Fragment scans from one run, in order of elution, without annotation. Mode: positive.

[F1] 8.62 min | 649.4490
mass/charge|RelativeIntensity
647.3987|19
649.4478|999

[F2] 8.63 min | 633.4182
mass/charge|RelativeIntensity
433.2420|153
434.2407|19
631.4111|16
633.4194|999

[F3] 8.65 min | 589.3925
mass/charge|RelativeIntensity
228.1980|10
389.2145|149
390.2167|29
391.2195|12
589.3927|999

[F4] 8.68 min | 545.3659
mass/charge|RelativeIntensity
187.1333|18
283.2622|14
345.1890|175
346.1903|33
347.1878|16
545.3654|999

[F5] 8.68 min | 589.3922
mass/charge|RelativeIntensity
385.1785|53
389.2135|100
589.3923|999

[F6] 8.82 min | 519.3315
mass/charge|RelativeIntensity
133.0878|99
144.0739|112
162.9910|73
243.1179|56
289.1613|55
359.2079|77
517.3704|479
519.3293|999

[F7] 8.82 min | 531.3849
mass/charge|RelativeIntensity
296.3311|65
531.3859|999

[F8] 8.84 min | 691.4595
mass/charge|RelativeIntensity
491.2813|39
691.4594|999

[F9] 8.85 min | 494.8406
mass/charge|RelativeIntensity
133.0859|999
166.0887|693
177.1108|593
282.2802|803
289.1583|607
333.1836|602
377.2139|584

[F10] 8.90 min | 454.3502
mass/charge|RelativeIntensity
453.2319|28
453.2916|147
453.7913|87
454.2951|21
454.3495|999

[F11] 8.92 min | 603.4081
mass/charge|RelativeIntensity
403.2304|147
404.2353|33
603.4076|999

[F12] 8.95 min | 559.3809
mass/charge|RelativeIntensity
324.3281|13
359.2029|156
360.2081|36
559.3814|999

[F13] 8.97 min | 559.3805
mass/charge|RelativeIntensity
324.3163|23
359.2010|193
360.2042|33
559.3796|999

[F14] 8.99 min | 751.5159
mass/charge|RelativeIntensity
751.5132|999

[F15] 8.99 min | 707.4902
mass/charge|RelativeIntensity
707.4905|999

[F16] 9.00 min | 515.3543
mass/charge|RelativeIntensity
142.9388|24
315.1757|197
316.1801|27
515.3550|999

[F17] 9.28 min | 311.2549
mass/charge|RelativeIntensity
311.2510|999

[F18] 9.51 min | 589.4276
mass/charge|RelativeIntensity
587.3793|38
589.4279|999

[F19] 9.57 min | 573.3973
mass/charge|RelativeIntensity
215.1281|188
216.1301|62
311.2905|133
312.2949|61
345.1854|157
346.1913|38
570.4696|41
571.3807|46
571.4722|39
573.3968|999

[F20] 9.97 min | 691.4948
mass/charge|RelativeIntensity
691.4953|999

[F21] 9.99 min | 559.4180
mass/charge|RelativeIntensity
557.3689|23
559.4178|999

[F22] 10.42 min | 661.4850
mass/charge|RelativeIntensity
659.4546|23
661.4847|999

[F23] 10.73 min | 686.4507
mass/charge|RelativeIntensity
133.0860|41
144.0761|52
166.0903|79
177.1136|60
221.1353|39
421.2366|65
686.4492|999

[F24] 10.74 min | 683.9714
mass/charge|RelativeIntensity
117.0908|510
133.0859|999
144.0761|730
166.0919|813
177.1129|746
210.1151|539
333.1875|759
377.2209|531
657.3707|556

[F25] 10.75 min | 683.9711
mass/charge|RelativeIntensity
131.0710|287
133.0869|850
144.0773|999
166.0858|436
177.1123|616
188.1017|561
210.1159|457
221.1419|436
289.1641|303
333.1842|464
377.2138|446
421.2379|741

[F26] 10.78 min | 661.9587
mass/charge|RelativeIntensity
133.0874|999
144.0784|834
146.0856|279
166.0898|410
177.1129|444
178.1146|257
188.1009|386
210.1174|291
221.1382|480
232.1262|304
377.2166|261
393.2143|238
659.4679|667

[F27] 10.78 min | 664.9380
mass/charge|RelativeIntensity
133.0841|41
144.0788|75
166.0884|61
177.1112|47
188.1054|34
210.1178|43
377.2156|49
657.3466|40
664.9374|999

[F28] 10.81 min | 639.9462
mass/charge|RelativeIntensity
124.0765|382
133.0862|999
144.0768|841
166.0889|785
177.1133|956
188.1033|791
221.1392|455
311.2948|376
333.1880|356
377.2155|412
421.2375|594

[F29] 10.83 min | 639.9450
mass/charge|RelativeIntensity
124.0785|676
133.0864|691
144.0777|999
166.0891|679
177.1148|826
221.1384|481
375.1976|503
377.2043|411
421.2392|569
427.3014|492
463.2516|426

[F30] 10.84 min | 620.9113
mass/charge|RelativeIntensity
133.0844|59
144.0765|127
166.0891|79
177.1113|55
188.1053|53
333.1865|53
377.2124|61
427.2971|48
620.9083|999

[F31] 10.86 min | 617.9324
mass/charge|RelativeIntensity
117.0906|241
133.0853|811
144.0763|394
166.0875|408
177.1116|999
178.1158|309
188.1037|348
210.1126|203
221.1350|318
334.1896|251
377.2085|423
421.2367|191
595.3240|196
613.3371|200
615.4476|801

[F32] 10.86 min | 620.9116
mass/charge|RelativeIntensity
133.0860|72
166.0873|89
177.1085|57
377.2130|92
620.9120|999

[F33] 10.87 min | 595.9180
mass/charge|RelativeIntensity
133.0861|640
144.0754|921
166.0902|594
177.1133|999
377.2136|566

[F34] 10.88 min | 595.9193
mass/charge|RelativeIntensity
124.0822|401
133.0860|999
144.0761|746
166.0914|447
177.1127|971
188.1009|980
265.1655|330
377.2143|777
419.2190|426
421.2404|349
569.3029|453

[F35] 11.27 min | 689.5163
mass/charge|RelativeIntensity
688.4926|38
689.5171|999

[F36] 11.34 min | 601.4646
mass/charge|RelativeIntensity
601.4647|999
601.7649|8

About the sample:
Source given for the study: Homo sapiens
Instrument: maXis
Material: child mattress dust
Health: asthma
Study: Mattress Dust
